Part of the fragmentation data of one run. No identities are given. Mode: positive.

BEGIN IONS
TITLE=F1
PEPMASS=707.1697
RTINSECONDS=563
179.0705 3
209.0825 3
211.0949 4
223.0662 4
224.0623 4
225.0582 4
285.0097 5
286.0121 4
299.0631 5
355.0682 4
356.0697 8
357.0709 11
359.0334 3
360.0278 4
369.1878 3
705.3809 4
705.5200 3
707.1677 100
END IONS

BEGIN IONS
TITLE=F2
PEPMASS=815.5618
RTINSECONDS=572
123.0430 7
137.0563 5
195.0970 3
209.0827 3
251.1257 3
255.1228 3
295.1479 5
311.1573 3
337.1657 3
343.1708 3
365.1100 3
369.1842 4
381.1969 5
385.1808 3
411.1882 3
415.1690 3
439.2282 3
815.5583 100
END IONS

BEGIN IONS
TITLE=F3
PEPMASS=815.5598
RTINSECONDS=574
123.0428 6
137.0589 4
181.0850 4
193.0838 3
195.0992 6
209.0775 3
211.0947 4
237.1105 3
251.1255 4
281.1377 4
311.1466 6
323.1400 3
325.1649 3
329.1573 4
367.1744 3
381.1905 3
401.1695 3
815.5589 100
END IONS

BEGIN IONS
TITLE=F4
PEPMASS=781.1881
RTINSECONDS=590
167.0528 4
223.0624 6
237.1080 5
251.1268 4
255.1196 4
285.0095 7
287.0062 4
299.0605 5
300.0674 4
355.0716 10
356.0674 9
357.0683 9
361.0251 4
371.1074 4
385.1801 4
430.0862 4
779.3945 4
781.1881 100
END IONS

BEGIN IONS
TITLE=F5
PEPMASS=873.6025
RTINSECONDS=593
123.0413 4
137.0586 4
151.0738 3
181.0836 3
193.0779 2
195.1016 2
197.0743 2
209.0782 3
237.1082 3
271.1100 2
309.1703 2
311.1512 2
369.1916 2
381.1951 2
395.2044 2
427.2273 2
481.2295 2
873.6018 100
END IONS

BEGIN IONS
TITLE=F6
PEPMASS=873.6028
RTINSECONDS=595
123.0437 4
137.0606 2
163.0748 3
164.0831 3
197.0775 4
207.0953 2
237.1065 3
249.1090 2
271.1170 2
281.1362 3
309.1638 2
311.1460 3
441.2086 2
459.2226 2
485.2583 2
870.4775 2
871.5768 2
873.6025 100
END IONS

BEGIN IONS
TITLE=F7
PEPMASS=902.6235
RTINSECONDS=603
123.0431 2
137.0572 3
175.1357 3
193.0860 2
197.0858 2
209.0767 4
237.1130 2
253.1461 2
255.1198 3
267.1199 3
295.1517 2
396.2115 2
413.1773 2
435.2013 2
465.2491 2
499.2585 2
621.4212 3
902.6229 100
END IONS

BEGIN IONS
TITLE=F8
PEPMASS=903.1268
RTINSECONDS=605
123.0413 5
137.0599 3
181.0885 3
193.0812 2
195.1007 3
197.0778 4
209.0764 3
221.0823 2
223.0975 2
269.1379 3
279.1134 3
283.1108 2
323.1444 3
353.1667 2
359.1634 2
397.1831 3
622.4277 3
903.1246 100
END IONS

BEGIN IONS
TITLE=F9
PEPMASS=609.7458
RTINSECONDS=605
123.0418 20
137.0580 10
181.0827 23
195.0976 8
197.0763 9
209.0794 12
235.1308 9
237.1124 10
251.1322 7
267.1214 10
295.1518 17
307.1508 10
309.1704 7
311.1476 9
323.1429 11
365.1902 7
607.3265 9
609.7445 100
END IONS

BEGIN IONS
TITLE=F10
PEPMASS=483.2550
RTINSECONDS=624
123.0427 61
163.0714 18
177.0878 17
179.0675 41
179.1059 22
181.0824 35
193.0846 19
195.1000 28
209.0788 42
223.0950 26
235.1314 17
237.1090 100
251.1244 27
277.1429 18
293.1423 27
295.1544 78
481.2685 39
483.2546 36
END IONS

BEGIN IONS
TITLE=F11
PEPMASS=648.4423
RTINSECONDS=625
123.0417 9
137.0578 6
181.0830 5
195.0984 7
197.0792 7
211.0981 4
237.1133 8
255.1170 3
271.1165 5
295.1523 3
309.1302 4
311.1422 4
323.1456 5
329.1558 5
341.1560 6
365.1898 3
645.4949 4
648.4406 100
END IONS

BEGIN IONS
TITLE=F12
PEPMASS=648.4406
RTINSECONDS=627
123.0428 9
137.0572 4
181.0849 7
183.0646 3
195.0986 5
237.1106 4
255.1194 5
267.1193 7
269.1354 4
283.1147 3
295.1542 7
311.1447 3
323.1482 4
325.1647 4
329.1584 6
341.1548 3
645.5142 3
648.4415 100
END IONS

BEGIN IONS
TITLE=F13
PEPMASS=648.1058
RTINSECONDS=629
123.0414 8
137.0564 9
179.0687 4
181.0819 6
195.1010 3
197.0784 6
209.0791 7
235.1313 3
237.1054 5
283.1149 3
323.1463 5
329.1578 9
341.1604 3
369.1862 3
409.2653 3
645.3460 3
646.4992 3
648.1077 100
END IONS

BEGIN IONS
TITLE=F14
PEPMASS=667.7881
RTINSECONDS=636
123.0408 10
137.0574 5
181.0841 5
193.0854 5
195.0985 7
197.0755 6
209.0789 6
211.0967 5
237.1080 14
293.1382 5
295.1504 5
323.1487 9
325.1626 6
337.1637 5
351.1774 7
367.1714 6
369.1880 5
667.7876 100
END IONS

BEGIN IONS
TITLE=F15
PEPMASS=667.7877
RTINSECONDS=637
123.0421 9
137.0559 7
163.0689 4
181.0822 4
195.0969 5
197.0779 6
209.0784 4
235.1305 4
237.1094 8
251.1214 4
267.1221 4
295.1498 5
311.1468 4
323.1502 4
367.1809 4
369.1879 6
381.1849 4
667.7860 100
END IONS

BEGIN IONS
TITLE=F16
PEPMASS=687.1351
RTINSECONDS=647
123.0417 11
179.0695 5
193.0812 4
195.1020 4
197.0785 8
209.0790 5
237.1107 5
255.1217 6
295.1475 6
309.1287 4
313.1612 5
325.1654 5
329.1566 7
341.1573 5
369.1884 6
685.3458 5
685.4395 12
687.1367 100
END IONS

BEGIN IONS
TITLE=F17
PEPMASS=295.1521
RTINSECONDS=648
90.9759 7
123.0401 12
137.0578 7
163.0716 5
165.0880 4
179.0681 87
180.0704 6
181.0819 6
195.0986 18
205.0807 5
221.1134 6
235.0936 19
235.1321 9
237.1097 100
238.1142 7
293.1360 9
293.1712 4
295.1535 16
END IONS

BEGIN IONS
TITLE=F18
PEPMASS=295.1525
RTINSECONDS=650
90.9772 8
123.0432 7
137.0565 8
179.0682 100
180.0697 5
181.0821 4
193.0892 3
195.0996 23
203.1055 3
221.1189 5
223.0922 4
235.0935 13
235.1298 7
237.1097 80
238.1142 8
293.1342 10
293.1746 6
295.1512 17
END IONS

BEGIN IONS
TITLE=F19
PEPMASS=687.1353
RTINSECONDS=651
123.0421 7
137.0565 6
179.0680 5
181.0833 3
197.0790 4
209.0802 3
237.1107 5
253.1016 3
255.1184 4
309.1672 3
311.1450 4
327.1388 3
329.1597 5
369.1893 5
381.1917 4
385.1854 6
685.4379 9
687.1359 100
END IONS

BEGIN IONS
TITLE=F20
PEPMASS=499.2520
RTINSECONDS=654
123.0422 91
179.0680 39
179.1046 23
181.0836 53
193.0853 27
195.0988 25
197.0784 23
209.0803 25
223.0918 24
235.1322 27
237.1094 100
251.1263 40
255.1212 27
267.1221 23
295.1509 44
309.1667 25
325.1624 20
497.2666 23
END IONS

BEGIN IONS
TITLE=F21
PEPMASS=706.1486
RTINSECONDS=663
123.0414 10
132.9880 5
158.9642 4
181.0815 7
197.0782 7
209.0794 5
216.9248 5
237.1125 9
251.1265 6
267.1207 6
295.1575 4
329.1613 8
387.1933 5
495.2717 5
551.3268 7
663.4547 5
687.1279 5
706.1503 100
END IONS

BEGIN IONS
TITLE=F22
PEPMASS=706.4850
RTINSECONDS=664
137.0583 6
181.0827 4
193.0819 4
195.0968 4
197.0767 4
209.0785 3
211.0931 3
223.0923 3
226.9506 6
237.1096 5
267.1251 4
329.1526 4
385.1789 4
401.1781 3
409.2211 3
551.3251 3
607.3951 4
706.4828 100
END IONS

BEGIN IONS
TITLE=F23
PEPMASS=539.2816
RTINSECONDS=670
123.0424 25
179.0673 15
181.0840 25
193.0825 20
195.0994 21
209.0779 23
223.0940 18
235.1308 18
237.1120 38
251.1263 16
281.2936 17
282.2808 100
283.2847 21
293.1366 16
295.1536 34
299.3046 22
537.2708 19
539.2850 17
END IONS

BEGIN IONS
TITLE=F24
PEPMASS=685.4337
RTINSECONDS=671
123.0410 12
158.9652 7
181.0838 7
193.0835 10
197.0779 14
211.0940 7
216.9224 10
223.0952 10
251.1287 8
255.1217 7
295.1519 9
311.1477 10
323.1441 8
329.1585 7
369.1891 8
683.3521 12
683.4326 7
685.4360 100
END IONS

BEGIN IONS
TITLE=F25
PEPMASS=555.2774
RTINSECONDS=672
123.0410 100
137.0569 43
181.0816 62
193.0844 41
195.0994 55
197.0790 35
209.0795 30
211.0916 43
216.9247 33
223.0948 45
235.1325 33
237.1111 85
253.1429 28
265.1021 30
295.1515 54
311.1440 41
325.1620 33
553.2917 38
END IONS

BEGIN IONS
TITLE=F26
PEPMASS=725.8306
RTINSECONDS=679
123.0411 6
138.0615 4
181.0826 6
193.0833 4
209.0770 4
226.9510 7
237.1110 9
239.1243 4
295.1510 5
311.1454 7
351.1786 5
367.1732 5
369.1868 5
381.1896 6
393.1870 4
685.4365 9
686.4420 6
725.8311 100
END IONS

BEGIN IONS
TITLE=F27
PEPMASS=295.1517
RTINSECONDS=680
90.9766 11
123.0400 12
137.0570 4
165.0911 4
179.0677 100
180.0719 8
181.0810 6
186.2188 5
195.0988 21
223.0947 4
235.0954 16
235.1315 6
236.0963 4
237.1088 86
238.1123 9
293.1355 15
293.1719 4
295.1510 17
END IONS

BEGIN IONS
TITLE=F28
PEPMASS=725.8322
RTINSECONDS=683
123.0415 5
137.0555 6
181.0845 8
195.1021 4
197.0799 7
216.9237 4
226.9533 4
237.1106 7
253.1415 4
295.1482 5
367.1723 6
369.1894 6
381.1883 4
425.2110 5
685.4382 10
686.4402 8
723.4013 5
725.8321 100
END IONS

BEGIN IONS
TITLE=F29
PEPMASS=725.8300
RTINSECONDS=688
123.0408 8
137.0557 8
181.0847 10
193.0842 9
195.1003 7
197.0789 8
209.0766 7
226.9521 7
237.1122 19
267.1231 9
295.1506 10
311.1494 9
367.1730 7
381.1924 7
385.1850 8
685.4302 12
686.4323 8
725.8307 100
END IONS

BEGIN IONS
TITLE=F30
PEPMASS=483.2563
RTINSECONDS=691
123.0423 73
137.0592 24
179.0677 32
181.0840 43
193.0843 28
195.0984 37
209.0794 23
223.0945 23
235.1314 27
237.1092 100
251.1258 23
293.1356 22
295.1520 71
351.1784 21
353.1942 24
481.2456 22
481.2727 20
483.2574 31
END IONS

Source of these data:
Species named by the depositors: Rhinoceros
Acquired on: maXis
Preparation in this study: Serum extracted with methanol; C18 reversed-phase UHPLC on Bruker maXis Q-TOF, positive mode LC-MS/MS.
Title: SD Zoo - Rhino serum - 2020
